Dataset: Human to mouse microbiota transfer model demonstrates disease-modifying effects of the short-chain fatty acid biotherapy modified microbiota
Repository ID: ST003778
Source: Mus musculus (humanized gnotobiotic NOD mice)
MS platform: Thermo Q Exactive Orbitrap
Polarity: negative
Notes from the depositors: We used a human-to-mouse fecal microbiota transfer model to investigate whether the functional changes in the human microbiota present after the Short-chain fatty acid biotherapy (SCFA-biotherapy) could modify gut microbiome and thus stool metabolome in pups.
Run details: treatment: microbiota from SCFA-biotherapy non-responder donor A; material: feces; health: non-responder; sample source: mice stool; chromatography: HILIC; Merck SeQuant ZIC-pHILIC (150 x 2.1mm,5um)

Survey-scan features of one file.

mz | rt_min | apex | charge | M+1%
137.0354 | 8.66 | 2.5e5 | - | -
238.0361 | 8.66 | 2.1e5 | - | -
163.0398 | 8.68 | 2.5e6 | - | -
244.1296 | 8.68 | 8.6e5 | - | -
103.0035 | 8.68 | 3.6e5 | - | -
212.1038 | 8.68 | 3.6e5 | - | -
216.0597 | 8.68 | 3.4e5 | - | -
218.0126 | 8.68 | 3.2e5 | - | -
493.0983 | 8.68 | 2.1e5 | - | -
248.0568 | 8.68 | 2.1e5 | - | -
323.1608 | 8.68 | 2.1e5 | - | -
248.0783 | 8.69 | 3.0e5 | - | -
359.1453 | 8.69 | 2.7e5 | - | -
293.1143 | 8.69 | 2.6e5 | - | -
225.1132 | 8.69 | 2.2e5 | - | -
278.1020 | 8.69 | 2.1e5 | - | -
191.0017 | 8.72 | 9.7e5 | - | -
213.0404 | 8.72 | 5.2e5 | - | -
262.0388 | 8.72 | 4.3e5 | - | -
236.0385 | 8.72 | 3.4e5 | - | -
164.9807 | 8.72 | 2.5e5 | - | -
313.1401 | 8.72 | 2.2e5 | - | -
423.1484 | 8.72 | 2.1e5 | - | -
134.0470 | 8.74 | 9.4e5 | - | -
317.1137 | 8.74 | 8.3e5 | - | -
298.0922 | 8.74 | 8.0e5 | - | -
162.0771 | 8.74 | 6.4e5 | - | -
156.0770 | 8.74 | 5.8e5 | - | -
202.1082 | 8.74 | 5.3e5 | - | -
446.2034 | 8.74 | 3.4e5 | - | -
249.0614 | 8.74 | 2.7e5 | - | -
182.0820 | 8.74 | 2.6e5 | - | -
292.0496 | 8.74 | 2.6e5 | - | -
317.0849 | 8.74 | 2.4e5 | - | -
292.1408 | 8.74 | 2.2e5 | - | -
253.2170 | 8.74 | 2.0e5 | - | -
227.0228 | 8.75 | 4.3e5 | - | -
273.1096 | 8.75 | 3.5e5 | - | -
318.1184 | 8.75 | 3.0e5 | - | -
203.0924 | 8.75 | 2.9e5 | - | -
164.0715 | 8.75 | 2.6e5 | - | -
285.1335 | 8.75 | 2.5e5 | - | -
202.0436 | 8.75 | 2.5e5 | - | -
234.0980 | 8.75 | 2.3e5 | - | -
415.1216 | 8.75 | 2.1e5 | - | -
331.1019 | 8.77 | 6.6e5 | - | -
204.0332 | 8.77 | 3.7e5 | - | -
170.0820 | 8.77 | 3.5e5 | - | -
463.1731 | 8.77 | 2.2e5 | - | -
371.2656 | 8.77 | 2.2e5 | - | -
197.1179 | 8.77 | 2.1e5 | - | -
240.0988 | 8.77 | 2.0e5 | - | -
87.0085 | 8.79 | 2.8e6 | - | -
164.0644 | 8.79 | 8.7e5 | - | -
153.0389 | 8.79 | 4.3e5 | - | -
677.4953 | 8.79 | 2.7e5 | - | -
195.0321 | 8.79 | 2.1e5 | - | -
177.0675 | 8.79 | 2.1e5 | - | -
183.0923 | 8.79 | 2.1e5 | - | -
206.0465 | 8.80 | 1.6e6 | - | -
347.1456 | 8.80 | 5.9e5 | - | -
309.1455 | 8.80 | 2.6e5 | - | -
366.1187 | 8.80 | 2.2e5 | - | -
175.0245 | 8.82 | 1.6e6 | - | -
858.1805 | 8.82 | 4.7e5 | - | -
223.1086 | 8.82 | 3.9e5 | - | -
382.1160 | 8.82 | 2.6e5 | - | -
122.0659 | 8.82 | 2.6e5 | - | -
215.0665 | 8.82 | 2.6e5 | - | -
356.0984 | 8.82 | 2.1e5 | - | -
430.1829 | 8.82 | 2.1e5 | - | -
181.0175 | 8.83 | 9.4e5 | - | -
276.1099 | 8.83 | 6.3e5 | - | -
149.0717 | 8.83 | 5.0e5 | - | -
215.1286 | 8.83 | 4.1e5 | - | -
179.0824 | 8.83 | 4.1e5 | - | -
119.0500 | 8.83 | 4.0e5 | - | -
222.5985 | 8.83 | 2.8e5 | - | -
202.0288 | 8.85 | 1.1e6 | - | -
182.9966 | 8.85 | 9.2e5 | - | -
160.0072 | 8.85 | 5.6e5 | - | -
197.0564 | 8.85 | 4.7e5 | - | -
296.0771 | 8.85 | 2.7e5 | - | -
295.0816 | 8.85 | 2.6e5 | - | -
317.0333 | 8.85 | 2.5e5 | - | -
160.0402 | 8.85 | 2.5e5 | - | -
234.0772 | 8.85 | 2.4e5 | - | -
143.0712 | 8.85 | 2.3e5 | - | -
219.0508 | 8.86 | 7.8e5 | - | -
217.0827 | 8.86 | 3.2e5 | - | -
412.1239 | 8.86 | 2.7e5 | - | -
428.0846 | 8.88 | 2.3e6 | 1 | 13
205.0173 | 8.88 | 7.4e5 | - | -
174.0851 | 8.88 | 6.7e5 | - | -
376.1516 | 8.88 | 3.0e5 | - | -
354.1186 | 8.88 | 2.9e5 | - | -
161.0590 | 8.88 | 2.9e5 | - | -
337.0567 | 8.88 | 2.3e5 | - | -
317.1966 | 8.88 | 2.3e5 | - | -
236.0786 | 8.88 | 2.2e5 | - | -
355.1497 | 8.89 | 8.8e5 | - | -
260.0231 | 8.89 | 5.2e5 | - | -
99.0449 | 8.89 | 4.6e5 | - | -
312.6119 | 8.89 | 4.6e5 | - | -
235.5331 | 8.89 | 4.0e5 | - | -
887.1853 | 8.89 | 2.8e5 | - | -
174.1133 | 8.89 | 2.5e5 | - | -
221.0663 | 8.91 | 2.4e6 | - | -
174.0769 | 8.91 | 1.1e6 | - | -
281.0660 | 8.91 | 8.0e5 | - | -
261.0617 | 8.91 | 5.9e5 | - | -
308.0774 | 8.91 | 3.1e5 | - | -
207.0662 | 8.91 | 2.9e5 | - | -
165.0301 | 8.91 | 2.6e5 | - | -
227.0029 | 8.91 | 2.6e5 | - | -
284.1447 | 8.91 | 2.5e5 | - | -
443.0895 | 8.92 | 6.2e5 | 2 | 48
358.1136 | 8.92 | 5.0e5 | - | -
180.0412 | 8.92 | 2.9e5 | - | -
394.1134 | 8.92 | 2.7e5 | - | -
338.0885 | 8.92 | 2.1e5 | - | -
316.0828 | 8.92 | 2.0e5 | - | -
428.5864 | 8.94 | 1.2e6 | 2 | 27
298.1060 | 8.94 | 1.1e6 | - | -
145.0657 | 8.94 | 6.9e5 | - | -
304.0830 | 8.94 | 3.8e5 | - | -
454.1360 | 8.94 | 2.9e5 | - | -
379.1715 | 8.94 | 2.7e5 | - | -
158.0174 | 8.94 | 2.7e5 | - | -
233.5501 | 8.94 | 2.2e5 | - | -
255.0985 | 8.95 | 1.4e6 | - | -
147.0661 | 8.95 | 1.4e6 | - | -
857.1769 | 8.95 | 9.8e5 | - | -
109.0293 | 8.95 | 6.2e5 | - | -
254.1142 | 8.95 | 4.9e5 | - | -
341.1341 | 8.95 | 3.7e5 | - | -
318.0655 | 8.95 | 3.6e5 | - | -
273.1339 | 8.95 | 2.3e5 | - | -
563.1398 | 8.95 | 2.3e5 | - | -
183.0659 | 8.97 | 1.7e6 | - | -
289.0928 | 8.97 | 1.6e6 | - | -
193.0174 | 8.97 | 6.7e5 | - | -
258.1552 | 8.97 | 4.3e5 | - | -
325.1395 | 8.97 | 4.3e5 | - | -
264.0180 | 8.97 | 3.7e5 | - | -
346.1136 | 8.97 | 3.0e5 | - | -
159.0661 | 8.97 | 2.5e5 | - | -
294.1791 | 8.97 | 2.0e5 | - | -
185.0676 | 8.98 | 2.9e5 | - | -
368.0981 | 8.98 | 2.7e5 | - | -
153.0668 | 8.98 | 2.6e5 | - | -
226.0105 | 9.00 | 3.6e5 | - | -
637.1397 | 9.00 | 3.1e5 | - | -
177.0767 | 9.00 | 2.7e5 | - | -
296.1329 | 9.00 | 2.6e5 | - | -
465.1509 | 9.00 | 2.5e5 | - | -
202.0437 | 9.00 | 2.5e5 | - | -
409.0587 | 9.01 | 3.3e5 | - | -
258.0614 | 9.01 | 3.0e5 | - | -
201.0675 | 9.01 | 2.7e5 | - | -
382.1615 | 9.03 | 2.1e6 | 1 | 21
125.0355 | 9.03 | 2.1e5 | - | -
201.0402 | 9.04 | 2.3e6 | - | -
413.0798 | 9.04 | 1.9e6 | - | -
517.3158 | 9.04 | 3.8e5 | - | -
220.0739 | 9.04 | 3.4e5 | - | -
437.1553 | 9.04 | 3.4e5 | - | -
283.0458 | 9.04 | 2.8e5 | - | -
359.1235 | 9.04 | 2.7e5 | - | -
276.0867 | 9.04 | 2.4e5 | - | -
206.9763 | 9.04 | 2.2e5 | - | -
184.0436 | 9.06 | 8.1e5 | - | -
209.0817 | 9.06 | 7.2e5 | - | -
157.0617 | 9.06 | 2.8e5 | - | -
197.0818 | 9.06 | 2.3e5 | - | -
318.1186 | 9.06 | 2.1e5 | - | -
327.1201 | 9.06 | 2.1e5 | - | -
297.1092 | 9.06 | 2.0e5 | - | -
243.0876 | 9.07 | 1.0e6 | - | -
129.0191 | 9.07 | 7.9e5 | - | -
229.0978 | 9.07 | 6.4e5 | - | -
267.1097 | 9.07 | 5.0e5 | - | -
329.0868 | 9.07 | 3.6e5 | - | -
179.0574 | 9.07 | 2.8e5 | - | -
391.1179 | 9.07 | 2.8e5 | - | -
224.0564 | 9.07 | 2.3e5 | - | -
122.0609 | 9.07 | 2.0e5 | - | -
124.0402 | 9.09 | 1.9e6 | - | -
187.1085 | 9.09 | 1.7e6 | - | -
219.7403 | 9.09 | 9.7e5 | - | -
347.1243 | 9.09 | 6.2e5 | - | -
414.0836 | 9.09 | 3.4e5 | - | -
235.0714 | 9.09 | 3.1e5 | - | -
306.1819 | 9.09 | 3.0e5 | - | -
156.0486 | 9.09 | 2.4e5 | - | -
335.1243 | 9.09 | 2.1e5 | - | -
262.0827 | 9.10 | 1.1e6 | - | -
232.1189 | 9.10 | 5.3e5 | - | -
317.0850 | 9.10 | 2.1e5 | - | -
267.1232 | 9.12 | 2.6e5 | - | -
373.1323 | 9.12 | 2.3e5 | - | -
178.0872 | 9.12 | 2.3e5 | - | -
321.1087 | 9.12 | 2.1e5 | - | -
232.0282 | 9.13 | 6.1e5 | - | -
314.1235 | 9.13 | 5.6e5 | - | -
130.0508 | 9.13 | 4.3e5 | - | -
247.0280 | 9.13 | 4.1e5 | - | -
120.0453 | 9.13 | 3.0e5 | - | -
296.0998 | 9.13 | 2.2e5 | - | -
169.0505 | 9.15 | 1.1e6 | - | -
185.1055 | 9.15 | 3.8e5 | - | -
256.1301 | 9.15 | 3.5e5 | - | -
216.0597 | 9.15 | 2.7e5 | - | -
140.0352 | 9.15 | 2.2e5 | - | -
352.1875 | 9.15 | 2.0e5 | - | -
156.0301 | 9.16 | 8.1e5 | - | -
294.1460 | 9.16 | 5.0e5 | - | -
285.0402 | 9.16 | 4.6e5 | - | -
221.0124 | 9.18 | 8.3e5 | - | -
211.0279 | 9.18 | 6.9e5 | - | -
387.1404 | 9.18 | 4.3e5 | - | -
205.0352 | 9.18 | 4.0e5 | - | -
263.0342 | 9.18 | 3.6e5 | - | -
357.0985 | 9.18 | 3.5e5 | - | -
331.6151 | 9.18 | 2.7e5 | - | -
269.4620 | 9.18 | 2.1e5 | - | -
269.0664 | 9.20 | 2.5e6 | 1 | 12
191.0558 | 9.20 | 1.1e6 | - | -
148.0766 | 9.20 | 6.3e5 | - | -
191.0018 | 9.20 | 5.2e5 | - | -
276.0983 | 9.20 | 3.8e5 | - | -
313.0919 | 9.20 | 3.3e5 | - | -
112.0402 | 9.20 | 2.7e5 | - | -
123.0562 | 9.20 | 2.4e5 | - | -
348.1286 | 9.20 | 2.2e5 | - | -
261.0872 | 9.20 | 2.2e5 | - | -
174.0407 | 9.20 | 2.2e5 | - | -
537.1238 | 9.21 | 1.1e6 | - | -
303.0725 | 9.21 | 8.8e5 | - | -
169.0616 | 9.21 | 6.6e5 | - | -
315.1208 | 9.21 | 2.6e5 | - | -
141.0192 | 9.21 | 2.4e5 | - | -
232.0638 | 9.21 | 2.1e5 | - | -
345.1776 | 9.21 | 2.1e5 | - | -
175.0245 | 9.23 | 9.5e5 | - | -
268.0591 | 9.23 | 9.4e5 | 2 | 25
178.0178 | 9.23 | 3.6e5 | - | -
280.0941 | 9.23 | 3.5e5 | - | -
185.0645 | 9.23 | 3.0e5 | - | -
201.0878 | 9.23 | 2.0e5 | - | -
404.1947 | 9.24 | 1.2e6 | 1 | 22
144.0664 | 9.24 | 6.6e5 | - | -
234.0621 | 9.24 | 6.0e5 | - | -
377.1560 | 9.24 | 5.8e5 | - | -
251.0232 | 9.24 | 4.4e5 | - | -
282.1100 | 9.24 | 4.1e5 | - | -
167.0018 | 9.24 | 3.5e5 | - | -
172.0457 | 9.24 | 3.5e5 | - | -
174.0558 | 9.24 | 2.9e5 | - | -
283.0464 | 9.24 | 2.4e5 | - | -
284.1257 | 9.24 | 2.1e5 | - | -
342.1185 | 9.26 | 3.7e5 | - | -
538.1267 | 9.26 | 3.2e5 | - | -
357.1664 | 9.26 | 2.5e5 | - | -
384.1295 | 9.26 | 2.1e5 | - | -
97.0293 | 9.26 | 2.0e5 | - | -
381.0769 | 9.27 | 2.5e5 | - | -
267.0984 | 9.27 | 2.3e5 | - | -
344.1822 | 9.27 | 2.1e5 | - | -
282.0437 | 9.27 | 2.0e5 | - | -
298.0692 | 9.29 | 2.8e6 | - | -
182.0457 | 9.29 | 2.2e6 | 1 | 7
598.1481 | 9.29 | 1.2e6 | - | -
114.0558 | 9.29 | 1.2e6 | - | -
222.9737 | 9.29 | 8.7e5 | - | -
404.6954 | 9.29 | 2.5e5 | - | -
354.1189 | 9.29 | 2.4e5 | - | -
415.1719 | 9.29 | 2.4e5 | - | -
390.0497 | 9.29 | 2.2e5 | - | -
296.1332 | 9.29 | 2.0e5 | - | -
184.0613 | 9.30 | 2.2e6 | - | -
190.0177 | 9.30 | 1.7e6 | - | -
134.0470 | 9.30 | 1.6e6 | - | -
455.1398 | 9.30 | 1.4e6 | 1 | 24
173.0453 | 9.30 | 1.3e6 | - | -
236.1036 | 9.30 | 7.3e5 | - | -
138.0558 | 9.30 | 7.3e5 | - | -
266.1028 | 9.30 | 4.6e5 | - | -
230.0886 | 9.30 | 3.0e5 | - | -
129.0556 | 9.30 | 2.2e5 | - | -
463.0874 | 9.30 | 2.1e5 | - | -
210.0406 | 9.32 | 5.8e5 | - | -
318.1454 | 9.32 | 3.0e5 | - | -
253.0356 | 9.32 | 2.8e5 | - | -
123.0324 | 9.32 | 2.7e5 | - | -
100.0528 | 9.32 | 2.5e5 | - | -
345.1308 | 9.32 | 2.5e5 | - | -
436.1485 | 9.32 | 2.4e5 | - | -
162.0770 | 9.32 | 2.4e5 | - | -
283.0811 | 9.32 | 2.3e5 | - | -
237.0420 | 9.32 | 2.0e5 | - | -
238.0830 | 9.33 | 1.0e6 | - | -
335.0604 | 9.33 | 8.1e5 | - | -
333.0800 | 9.33 | 3.4e5 | - | -
187.9999 | 9.33 | 3.1e5 | - | -
530.1286 | 9.33 | 2.4e5 | - | -
296.6168 | 9.33 | 2.3e5 | - | -
369.0490 | 9.33 | 2.1e5 | - | -
199.0610 | 9.35 | 2.7e6 | 1 | 10
248.0564 | 9.35 | 3.8e5 | - | -
214.0355 | 9.35 | 3.2e5 | - | -
618.3524 | 9.35 | 2.3e5 | - | -
195.0298 | 9.35 | 2.2e5 | - | -
255.0868 | 9.35 | 2.2e5 | - | -
294.0976 | 9.35 | 2.1e5 | - | -
173.0930 | 9.35 | 2.1e5 | - | -
208.0613 | 9.36 | 6.3e5 | - | -
301.1402 | 9.36 | 4.6e5 | - | -
407.1122 | 9.36 | 3.3e5 | - | -
267.1351 | 9.36 | 3.1e5 | - | -
239.1033 | 9.36 | 2.6e5 | - | -
252.0988 | 9.36 | 2.4e5 | - | -
197.1181 | 9.36 | 2.4e5 | - | -
121.0581 | 9.38 | 6.7e5 | - | -
399.0806 | 9.38 | 6.0e5 | - | -
165.0666 | 9.38 | 5.1e5 | - | -
599.1499 | 9.38 | 3.2e5 | - | -
154.0144 | 9.38 | 3.0e5 | - | -
372.2213 | 9.38 | 2.6e5 | - | -
355.1505 | 9.38 | 2.2e5 | - | -
338.0886 | 9.38 | 2.2e5 | - | -
276.0733 | 9.39 | 2.5e6 | 1 | 12
225.0402 | 9.39 | 5.9e5 | - | -
370.1137 | 9.39 | 3.5e5 | - | -
227.0228 | 9.39 | 3.1e5 | - | -
403.1237 | 9.39 | 2.6e5 | - | -
273.0612 | 9.41 | 1.1e6 | - | -
345.0977 | 9.41 | 8.4e5 | - | -
371.0767 | 9.41 | 7.4e5 | - | -
150.0558 | 9.41 | 6.3e5 | - | -
212.0926 | 9.41 | 5.1e5 | - | -
253.0826 | 9.41 | 4.3e5 | - | -
217.0174 | 9.41 | 3.9e5 | - | -
251.1134 | 9.41 | 2.4e5 | - | -
143.0712 | 9.41 | 2.0e5 | - | -
317.1353 | 9.41 | 2.0e5 | - | -
332.0774 | 9.42 | 1.7e6 | - | -
213.0515 | 9.42 | 7.7e5 | - | -
319.1411 | 9.42 | 3.2e5 | - | -
293.0881 | 9.42 | 2.9e5 | - | -
395.0070 | 9.42 | 2.7e5 | - | -
112.9713 | 9.42 | 2.7e5 | - | -
229.0174 | 9.42 | 2.5e5 | - | -
126.0195 | 9.44 | 1.4e6 | - | -
371.2180 | 9.44 | 1.0e6 | - | -
316.0338 | 9.44 | 4.0e5 | - | -
563.3109 | 9.44 | 3.9e5 | - | -
223.1084 | 9.44 | 2.9e5 | - | -
799.1692 | 9.44 | 2.4e5 | - | -
399.5832 | 9.44 | 2.4e5 | - | -
164.0351 | 9.44 | 2.2e5 | - | -
153.0376 | 9.45 | 3.1e5 | - | -
353.1345 | 9.45 | 2.7e5 | - | -
226.0828 | 9.45 | 2.7e5 | - | -
181.0340 | 9.45 | 2.4e5 | - | -
424.2082 | 9.45 | 2.3e5 | - | -
365.1345 | 9.45 | 2.1e5 | - | -
163.0069 | 9.45 | 2.1e5 | - | -
323.1368 | 9.47 | 1.8e6 | 1 | 15
176.0562 | 9.47 | 9.9e5 | - | -
135.0450 | 9.47 | 7.9e5 | - | -
267.0472 | 9.47 | 7.9e5 | - | -
123.0450 | 9.47 | 6.6e5 | - | -
201.0515 | 9.47 | 5.7e5 | - | -
381.1299 | 9.47 | 4.2e5 | - | -
181.0769 | 9.47 | 3.0e5 | - | -
226.1082 | 9.47 | 2.1e5 | - | -
403.1717 | 9.48 | 1.3e6 | - | -
163.0398 | 9.48 | 6.8e5 | - | -
240.0279 | 9.48 | 6.0e5 | - | -
101.0241 | 9.48 | 5.3e5 | - | -
167.0347 | 9.48 | 4.7e5 | - | -
386.1089 | 9.48 | 3.9e5 | - | -
249.0981 | 9.48 | 3.3e5 | - | -
221.0465 | 9.48 | 2.8e5 | - | -
392.1453 | 9.48 | 2.4e5 | - | -
428.5868 | 9.48 | 2.3e5 | - | -
204.0510 | 9.50 | 1.0e6 | - | -
275.0760 | 9.50 | 6.3e5 | - | -
214.1195 | 9.50 | 3.0e5 | - | -
368.1205 | 9.50 | 2.9e5 | - | -
242.0248 | 9.50 | 2.6e5 | - | -
197.0318 | 9.50 | 2.6e5 | - | -
264.0871 | 9.50 | 2.5e5 | - | -
144.1028 | 9.50 | 2.4e5 | - | -
183.0659 | 9.51 | 1.7e6 | - | -
201.0225 | 9.51 | 4.5e5 | - | -
198.0239 | 9.51 | 3.0e5 | - | -
122.0659 | 9.51 | 2.9e5 | - | -
307.0242 | 9.51 | 2.6e5 | - | -
